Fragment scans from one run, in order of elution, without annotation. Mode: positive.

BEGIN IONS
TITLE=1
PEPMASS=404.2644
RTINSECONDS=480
85.105 108
96.017 91
139.051 101
152.061 94
163.025 91
183.078 114
188.914 141
198.083 98
207.053 192
233.071 124
240.110 108
251.077 165
267.267 141
271.127 121
289.101 81
311.299 188
402.293 91
404.266 999
END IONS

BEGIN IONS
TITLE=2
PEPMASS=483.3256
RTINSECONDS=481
87.041 83
89.060 69
97.099 83
101.060 72
133.089 78
142.949 75
144.079 83
231.196 109
239.150 75
269.284 107
295.242 83
308.324 78
311.296 124
341.240 83
481.254 204
481.344 89
481.734 83
483.330 999
END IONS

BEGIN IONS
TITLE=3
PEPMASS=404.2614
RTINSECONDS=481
145.020 37
174.073 106
189.043 62
196.082 53
207.048 34
218.098 71
222.223 36
233.041 32
233.071 38
251.079 47
251.099 39
277.091 55
286.340 40
311.291 144
321.125 41
382.741 37
396.225 44
404.261 999
END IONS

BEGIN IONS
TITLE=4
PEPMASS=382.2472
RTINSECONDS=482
83.084 395
123.113 296
139.050 307
145.041 318
174.937 307
184.173 275
196.088 275
205.092 296
207.056 780
218.218 307
233.067 604
240.111 659
249.117 999
251.074 351
277.094 549
282.091 296
311.296 955
316.213 571
END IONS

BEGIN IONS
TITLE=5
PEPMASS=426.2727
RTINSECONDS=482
149.061 61
161.012 64
174.072 78
175.087 71
177.100 51
196.083 51
211.167 51
215.181 46
233.069 118
240.111 59
284.150 54
294.694 59
311.296 221
321.129 46
351.146 46
359.242 56
360.744 69
426.275 999
END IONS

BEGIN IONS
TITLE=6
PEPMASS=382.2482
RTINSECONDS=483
83.087 57
166.925 45
175.085 72
193.188 55
196.087 154
205.083 84
209.156 57
218.101 62
233.072 120
249.118 142
277.099 139
292.849 58
304.098 47
311.297 162
338.347 92
360.244 62
366.144 50
382.247 999
END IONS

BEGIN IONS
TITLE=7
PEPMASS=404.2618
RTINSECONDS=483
111.078 94
153.067 80
163.021 103
174.075 203
175.086 88
175.094 120
189.046 80
196.092 146
225.066 117
233.071 357
240.113 80
277.099 183
284.212 83
294.195 108
303.112 134
311.294 205
382.239 86
404.260 999
END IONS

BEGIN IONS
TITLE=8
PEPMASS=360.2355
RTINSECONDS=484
89.058 42
139.052 58
152.063 90
163.029 121
174.072 85
176.087 42
183.077 38
197.092 39
207.053 39
233.073 38
251.077 69
255.231 38
274.105 47
278.093 47
311.273 114
321.120 67
358.310 40
360.236 999
END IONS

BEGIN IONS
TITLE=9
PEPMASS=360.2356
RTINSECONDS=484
86.094 30
143.000 29
153.071 31
161.072 33
207.054 111
218.091 36
219.106 28
227.102 40
233.062 30
251.078 74
303.115 24
311.307 67
312.299 23
316.704 28
338.144 31
341.228 35
358.287 27
360.235 999
END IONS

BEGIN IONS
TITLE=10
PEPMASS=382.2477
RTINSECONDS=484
126.979 89
145.019 119
148.058 68
152.061 83
158.106 68
183.081 61
189.051 72
196.084 89
207.058 186
218.098 76
251.079 142
277.097 155
311.295 254
312.292 72
336.334 68
338.327 70
338.728 78
382.244 999
END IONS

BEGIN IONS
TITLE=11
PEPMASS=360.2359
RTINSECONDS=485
139.053 38
145.016 53
152.060 36
174.071 34
181.039 31
196.083 69
205.098 68
225.064 31
227.102 41
233.068 69
251.085 64
277.092 84
294.185 35
311.289 61
340.363 31
358.235 43
358.282 36
360.235 999
END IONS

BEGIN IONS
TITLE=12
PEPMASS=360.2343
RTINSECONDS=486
101.991 47
141.024 49
160.071 51
161.052 53
174.075 62
181.042 74
196.083 320
207.053 104
227.100 59
233.067 64
235.035 70
305.199 47
308.892 57
311.294 132
335.305 66
358.328 76
358.367 142
360.234 999
END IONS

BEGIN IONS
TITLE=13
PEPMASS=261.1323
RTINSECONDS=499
142.913 104
148.960 58
158.038 67
197.034 82
206.087 125
207.090 61
231.025 64
231.875 49
235.163 101
237.070 110
261.129 999
END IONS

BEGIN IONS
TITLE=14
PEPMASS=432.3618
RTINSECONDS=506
98.985 999
109.101 197
116.992 87
152.082 46
165.086 56
179.002 48
191.101 130
194.996 77
196.979 48
210.992 71
212.995 48
213.097 49
218.891 46
229.001 57
235.196 49
250.085 48
311.296 100
430.399 80
END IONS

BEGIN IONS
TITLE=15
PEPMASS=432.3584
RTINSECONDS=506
89.059 37
98.983 999
109.101 177
110.105 105
116.996 144
151.074 48
152.081 38
179.004 65
182.991 37
191.110 151
247.007 35
267.167 60
311.290 38
377.176 35
393.338 35
414.352 92
430.310 52
432.362 215
END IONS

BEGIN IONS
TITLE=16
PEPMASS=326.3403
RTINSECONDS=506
178.151 136
196.131 109
199.037 100
203.888 82
253.157 77
268.294 95
284.297 999
285.299 368
292.828 100
323.844 91
324.287 127
324.316 95
END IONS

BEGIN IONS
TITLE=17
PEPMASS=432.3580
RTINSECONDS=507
95.089 54
98.985 999
135.089 80
149.127 57
164.084 124
165.084 65
175.076 65
179.000 52
191.106 285
197.012 57
210.986 76
251.197 55
264.028 59
267.147 52
311.299 54
381.342 57
399.347 57
430.384 98
END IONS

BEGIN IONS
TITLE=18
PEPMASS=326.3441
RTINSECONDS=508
84.079 50
85.101 59
89.060 37
98.070 55
111.116 61
145.050 52
253.196 55
264.817 59
283.163 61
283.786 46
284.252 103
284.295 999
285.296 107
286.303 55
311.170 48
324.282 59
324.345 63
326.341 374
END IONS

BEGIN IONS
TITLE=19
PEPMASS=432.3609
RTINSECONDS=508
98.985 999
127.036 37
133.013 40
140.018 34
164.093 93
191.108 222
192.105 37
194.996 55
197.017 64
213.003 53
214.986 89
228.998 66
255.212 40
265.070 37
267.088 37
267.175 92
386.344 37
432.367 97
END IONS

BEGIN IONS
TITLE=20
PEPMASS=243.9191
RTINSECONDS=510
85.104 98
131.011 54
148.020 30
152.972 54
155.002 55
155.973 39
185.083 48
230.078 50
238.926 39
242.283 999
END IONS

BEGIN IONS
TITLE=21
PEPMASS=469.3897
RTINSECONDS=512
85.063 40
90.096 67
101.096 43
133.087 37
179.004 55
185.139 38
230.144 40
304.215 42
327.224 35
344.044 38
399.245 48
466.400 43
466.490 37
467.257 43
467.327 263
467.435 35
467.508 56
469.390 999
END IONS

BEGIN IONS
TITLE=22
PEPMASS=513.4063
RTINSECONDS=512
100.085 24
121.100 24
173.110 18
175.073 18
175.135 54
204.985 20
221.024 20
274.228 19
277.155 27
337.277 19
372.243 25
416.379 25
426.244 18
493.406 26
511.261 19
511.358 435
511.415 56
513.413 999
END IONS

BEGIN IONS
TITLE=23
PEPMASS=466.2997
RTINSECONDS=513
85.064 716
139.077 565
195.115 509
201.160 434
209.125 528
227.175 452
239.144 848
243.119 528
263.955 490
267.141 415
269.153 509
280.853 679
283.271 509
403.824 565
463.304 905
463.378 528
464.276 980
466.295 999
END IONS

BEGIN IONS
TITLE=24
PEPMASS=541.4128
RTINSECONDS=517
77.058 107
87.047 205
89.059 91
138.094 111
145.089 114
250.093 85
282.286 143
283.285 101
290.183 104
291.213 101
367.333 88
395.261 88
423.090 101
538.242 120
538.415 85
538.538 179
539.189 88
541.405 999
END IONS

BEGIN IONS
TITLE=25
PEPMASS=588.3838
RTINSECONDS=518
81.030 106
87.044 150
89.061 121
117.093 103
177.116 118
199.136 192
227.201 533
235.166 147
255.236 174
276.166 112
291.215 174
352.259 124
494.019 118
499.336 118
558.009 174
585.906 192
586.042 259
588.386 999
END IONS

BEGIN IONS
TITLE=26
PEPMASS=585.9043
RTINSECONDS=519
121.103 166
185.136 166
185.790 186
186.111 162
221.135 162
227.203 999
228.210 264
232.192 206
305.224 196
322.167 171
393.971 260
558.011 323
582.312 166
583.386 166
583.473 211
583.963 269
584.317 196
585.902 446
END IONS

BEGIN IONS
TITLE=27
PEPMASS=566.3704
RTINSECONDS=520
117.046 77
175.134 92
183.040 77
227.199 722
228.203 166
233.172 83
281.292 107
282.281 473
283.259 162
285.136 77
285.275 104
301.200 89
310.311 262
311.306 119
327.348 113
563.374 117
563.877 94
566.373 999
END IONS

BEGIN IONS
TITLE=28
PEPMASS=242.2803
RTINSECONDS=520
79.055 27
85.100 152
121.096 29
174.906 42
201.960 29
211.075 32
220.904 18
227.055 25
229.097 23
236.883 29
242.283 999
END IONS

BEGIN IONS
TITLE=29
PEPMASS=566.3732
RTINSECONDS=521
101.057 119
117.094 87
130.989 103
227.202 154
228.206 220
265.142 78
281.290 131
282.279 329
283.279 133
291.218 90
309.322 117
309.681 78
310.313 119
325.260 113
547.327 115
563.850 85
563.898 184
566.372 999
END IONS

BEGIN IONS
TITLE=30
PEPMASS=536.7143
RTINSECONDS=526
117.088 501
119.092 112
172.130 173
198.908 167
215.151 190
233.176 129
255.128 116
259.159 129
281.289 263
282.276 999
283.287 228
299.064 148
299.304 363
311.205 125
533.359 132
534.330 132
534.463 135
534.872 141
END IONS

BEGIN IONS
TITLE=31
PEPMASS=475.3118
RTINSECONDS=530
98.986 144
115.062 50
142.033 70
190.052 50
199.172 61
207.055 53
227.202 50
230.062 50
232.998 55
265.159 60
267.171 64
274.944 56
321.130 53
410.287 77
459.295 61
472.341 142
473.322 168
475.310 999
END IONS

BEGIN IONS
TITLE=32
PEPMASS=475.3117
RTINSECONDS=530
98.983 628
197.175 61
234.078 71
243.165 62
251.040 83
251.079 62
267.171 88
310.315 57
333.318 61
336.066 66
420.280 57
422.324 62
435.369 125
457.365 78
472.328 88
473.305 173
473.341 250
475.313 999
END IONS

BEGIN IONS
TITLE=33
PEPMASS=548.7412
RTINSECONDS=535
108.086 290
115.077 232
117.091 774
118.092 93
121.098 180
135.041 116
146.112 116
160.067 119
175.131 999
216.168 100
233.173 248
236.149 97
282.281 119
284.808 97
291.214 190
313.307 103
346.066 97
545.417 139
END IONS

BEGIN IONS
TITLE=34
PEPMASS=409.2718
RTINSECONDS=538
81.065 63
98.984 60
145.018 65
152.059 60
161.066 80
207.053 169
228.206 65
242.878 60
252.080 70
265.150 55
309.181 116
318.187 82
373.154 70
386.762 70
407.178 84
407.345 121
407.395 68
409.273 999
END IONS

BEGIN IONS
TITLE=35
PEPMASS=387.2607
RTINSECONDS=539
87.042 103
108.045 113
114.087 149
145.020 144
155.109 263
182.157 211
209.010 129
227.199 98
251.084 108
274.088 108
275.060 165
283.150 113
301.183 149
321.128 160
341.186 268
366.378 124
385.256 999
387.261 639
END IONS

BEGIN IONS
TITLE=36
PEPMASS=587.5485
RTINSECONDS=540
117.092 95
231.935 89
236.231 86
263.959 160
271.146 98
310.310 101
411.989 104
417.222 116
417.385 86
431.290 113
532.241 107
545.208 119
558.018 157
559.343 95
569.332 116
584.432 98
585.448 133
587.542 999
END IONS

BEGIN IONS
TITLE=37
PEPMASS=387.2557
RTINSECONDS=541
177.112 276
183.170 211
189.165 187
208.214 179
225.041 203
227.201 357
243.142 252
253.192 268
261.098 195
275.942 260
282.283 244
295.176 227
315.144 203
340.198 195
365.154 179
385.121 260
385.256 999
385.291 691
END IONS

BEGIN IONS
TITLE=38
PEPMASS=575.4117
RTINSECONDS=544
81.071 147
117.091 999
157.106 238
175.134 599
186.123 147
204.148 129
215.143 155
233.173 281
240.841 157
244.161 117
244.181 114
282.280 117
294.187 129
387.252 107
572.029 203
573.360 183
573.422 183
575.411 406
END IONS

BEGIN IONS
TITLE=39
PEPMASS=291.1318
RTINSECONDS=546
89.059 36
109.100 59
113.058 63
124.085 70
141.033 81
148.959 70
165.134 56
177.129 68
180.101 50
183.038 43
184.894 50
185.049 106
227.947 50
261.077 77
267.888 61
275.092 70
289.150 45
291.129 999
END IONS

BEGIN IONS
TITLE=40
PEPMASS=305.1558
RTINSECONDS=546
109.064 81
133.090 121
160.026 49
185.904 66
191.109 87
261.936 61
264.828 87
303.134 55
305.154 999
END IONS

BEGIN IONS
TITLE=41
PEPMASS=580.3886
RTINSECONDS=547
81.030 242
117.088 279
162.109 113
175.137 159
187.780 110
192.145 113
227.201 159
233.175 153
255.234 132
267.184 181
271.176 110
282.280 175
299.306 218
371.249 123
409.268 129
447.292 129
574.413 120
580.388 999
END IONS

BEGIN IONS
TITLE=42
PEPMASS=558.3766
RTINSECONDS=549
97.084 347
125.091 347
166.088 315
167.016 305
175.096 431
200.167 358
251.077 294
255.233 368
262.091 368
287.306 358
303.086 315
408.192 326
497.486 305
545.225 284
555.366 599
555.460 294
556.386 400
558.380 999
END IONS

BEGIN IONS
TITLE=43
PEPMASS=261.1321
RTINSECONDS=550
178.061 40
234.079 35
235.080 44
242.214 53
261.131 999
END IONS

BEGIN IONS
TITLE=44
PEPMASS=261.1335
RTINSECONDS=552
206.116 68
207.093 60
217.007 45
217.142 82
219.105 82
221.075 85
231.037 65
236.071 57
259.243 88
261.131 999
END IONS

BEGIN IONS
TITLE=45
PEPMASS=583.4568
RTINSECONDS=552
81.033 126
87.046 97
141.070 78
146.112 92
175.133 126
205.107 78
229.927 75
233.924 99
248.953 92
282.284 78
287.684 78
297.249 90
322.219 82
558.020 211
580.542 138
580.892 97
581.436 999
583.454 841
END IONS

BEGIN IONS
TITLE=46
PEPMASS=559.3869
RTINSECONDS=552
82.073 98
87.044 159
89.058 107
119.049 93
124.087 449
126.093 87
133.085 96
193.176 87
228.217 84
267.294 93
268.146 93
310.309 96
319.100 93
367.351 98
515.322 104
530.417 116
557.373 98
559.386 999
END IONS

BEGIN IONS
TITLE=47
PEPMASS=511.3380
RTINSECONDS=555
87.042 69
189.123 38
190.890 35
221.141 38
231.205 37
239.147 72
256.261 90
283.268 54
284.296 62
311.314 38
327.206 40
412.984 34
470.446 37
508.238 56
508.545 999
509.249 88
509.476 68
509.551 491
END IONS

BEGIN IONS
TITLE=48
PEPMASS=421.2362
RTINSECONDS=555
98.970 547
130.063 785
137.102 690
141.164 642
146.979 856
184.209 523
240.229 500
257.142 666
275.168 547
285.275 951
300.819 832
301.174 666
335.283 500
357.195 523
405.319 809
417.169 618
419.239 999
419.288 690
END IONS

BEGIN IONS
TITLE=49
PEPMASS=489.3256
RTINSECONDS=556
117.094 58
133.089 96
153.163 55
189.043 165
190.905 87
191.046 67
227.199 78
233.124 84
255.238 67
285.813 64
311.259 58
355.813 58
398.239 113
406.953 73
453.085 84
487.206 64
487.274 58
487.360 999
END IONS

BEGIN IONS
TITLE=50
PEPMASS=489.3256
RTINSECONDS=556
207.054 115
230.135 98
251.079 64
260.783 105
272.247 64
329.142 69
367.368 64
399.253 78
429.331 66
443.193 64
453.221 73
486.262 103
486.366 66
487.279 105
487.324 294
487.362 999
487.807 81
489.324 680
END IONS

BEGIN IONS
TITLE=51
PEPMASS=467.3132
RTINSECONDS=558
96.089 107
147.119 105
171.027 93
187.076 110
202.045 84
209.117 96
227.197 125
265.174 93
287.164 96
288.177 96
303.051 128
347.141 87
377.230 102
427.132 142
464.320 105
465.226 99
465.319 145
467.314 999
END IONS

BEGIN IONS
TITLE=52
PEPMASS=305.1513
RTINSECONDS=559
117.089 793
157.133 705
205.113 999
210.918 793
240.124 735
242.862 793
244.169 823
287.094 676
303.187 764
END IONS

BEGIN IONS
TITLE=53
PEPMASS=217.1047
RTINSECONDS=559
123.113 74
192.907 69
198.188 140
215.138 48
217.103 999
END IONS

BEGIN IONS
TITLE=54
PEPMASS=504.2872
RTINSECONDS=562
133.048 283
182.102 273
191.180 226
205.194 217
225.104 226
256.260 226
283.261 217
297.302 273
383.219 273
403.822 226
414.898 226
421.223 264
440.787 292
457.264 330
461.367 226
501.282 226
501.380 735
504.284 999
END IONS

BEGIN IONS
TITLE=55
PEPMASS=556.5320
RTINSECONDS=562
87.046 371
124.077 163
133.083 298
203.134 158
227.204 167
252.271 294
284.296 253
326.308 312
520.514 172
538.515 746
539.534 420
540.528 163
553.476 240
554.357 375
554.406 303
554.446 357
554.516 380
556.525 999
END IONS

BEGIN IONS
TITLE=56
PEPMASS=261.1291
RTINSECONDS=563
184.893 61
219.091 38
235.094 100
236.879 49
241.124 36
261.132 999
END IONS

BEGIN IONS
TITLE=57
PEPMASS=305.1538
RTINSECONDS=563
87.045 52
123.122 45
124.088 37
156.894 27
161.130 55
197.068 52
203.074 31
204.102 28
232.996 43
268.011 33
283.173 43
287.226 34
303.073 37
303.100 40
303.179 42
303.227 37
303.311 43
305.157 999
END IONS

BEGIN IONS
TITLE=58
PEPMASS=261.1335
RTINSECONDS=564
77.080 27
145.065 28
156.043 46
205.078 35
217.078 28
217.112 25
261.131 999
END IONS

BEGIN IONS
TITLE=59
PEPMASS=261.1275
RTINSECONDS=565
123.043 484
132.046 818
133.963 575
188.069 999
190.881 727
206.117 848
220.880 787
220.950 484
230.166 969
245.010 484
255.899 545
END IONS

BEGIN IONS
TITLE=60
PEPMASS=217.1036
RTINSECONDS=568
80.946 46
133.055 48
148.092 78
210.920 48
213.822 38
217.104 999
END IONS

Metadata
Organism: Homo sapiens
Instrument: maXis impact HD
Preparation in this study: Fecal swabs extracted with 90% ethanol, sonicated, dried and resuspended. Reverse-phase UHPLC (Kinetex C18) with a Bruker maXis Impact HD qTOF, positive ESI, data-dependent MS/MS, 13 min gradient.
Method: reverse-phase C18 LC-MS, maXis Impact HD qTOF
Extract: 90% ethanol-water
Material: stool (fecal swab)
Dataset: American Gut Phase 1 - Metabolomics
Tags: human, stool, fecal, metabolome
Accession: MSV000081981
